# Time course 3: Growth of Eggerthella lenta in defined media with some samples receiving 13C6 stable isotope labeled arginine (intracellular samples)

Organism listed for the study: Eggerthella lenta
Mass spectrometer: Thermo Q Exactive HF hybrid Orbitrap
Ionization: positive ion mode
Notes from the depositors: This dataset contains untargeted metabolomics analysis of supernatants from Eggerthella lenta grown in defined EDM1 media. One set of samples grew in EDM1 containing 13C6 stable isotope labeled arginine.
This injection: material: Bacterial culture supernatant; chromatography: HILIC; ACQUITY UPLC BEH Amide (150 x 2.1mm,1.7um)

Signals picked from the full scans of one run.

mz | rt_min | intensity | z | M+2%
214.1237 | 7.94 | 9.3e4 | - | -
60.0640 | 7.94 | 6.2e4 | - | -
88.0758 | 7.95 | 2.2e5 | - | -
201.9838 | 7.95 | 1.6e5 | - | -
214.0491 | 7.95 | 8.2e4 | - | -
239.1062 | 7.95 | 6.3e4 | - | -
209.0924 | 7.95 | 4.4e4 | - | -
133.0992 | 7.95 | 4.3e4 | - | -
164.1365 | 7.96 | 8.3e4 | - | -
143.9593 | 7.96 | 7.0e4 | - | -
141.1389 | 7.96 | 4.6e4 | - | -
233.1218 | 7.98 | 5.8e4 | - | -
196.2182 | 7.98 | 4.8e4 | - | -
169.7168 | 7.98 | 4.8e4 | - | -
168.4810 | 7.98 | 4.7e4 | - | -
78.0422 | 7.98 | 4.6e4 | - | -
90.0551 | 7.99 | 5.0e5 | - | -
170.0946 | 7.99 | 3.3e5 | - | -
214.0317 | 7.99 | 3.0e5 | - | -
214.1122 | 7.99 | 2.6e5 | - | -
196.1801 | 7.99 | 1.8e5 | - | -
151.0867 | 7.99 | 1.6e5 | - | -
196.1836 | 7.99 | 8.3e4 | - | -
139.9881 | 7.99 | 6.6e4 | - | -
196.1529 | 7.99 | 6.2e4 | - | -
139.0503 | 7.99 | 5.1e4 | - | -
196.1890 | 7.99 | 4.3e4 | - | -
494.8127 | 8.00 | 1.3e5 | - | -
196.1189 | 8.00 | 6.0e4 | - | -
218.1534 | 8.00 | 5.4e4 | - | -
214.1445 | 8.01 | 2.5e5 | - | -
215.1049 | 8.01 | 1.1e5 | - | -
198.1959 | 8.01 | 7.5e4 | - | -
169.1040 | 8.02 | 3.6e5 | - | -
124.0759 | 8.02 | 2.1e5 | - | -
132.0767 | 8.02 | 1.4e5 | - | -
169.0860 | 8.02 | 1.0e5 | - | -
169.1108 | 8.02 | 7.9e4 | - | -
132.1077 | 8.02 | 6.1e4 | - | -
169.0807 | 8.02 | 5.4e4 | - | -
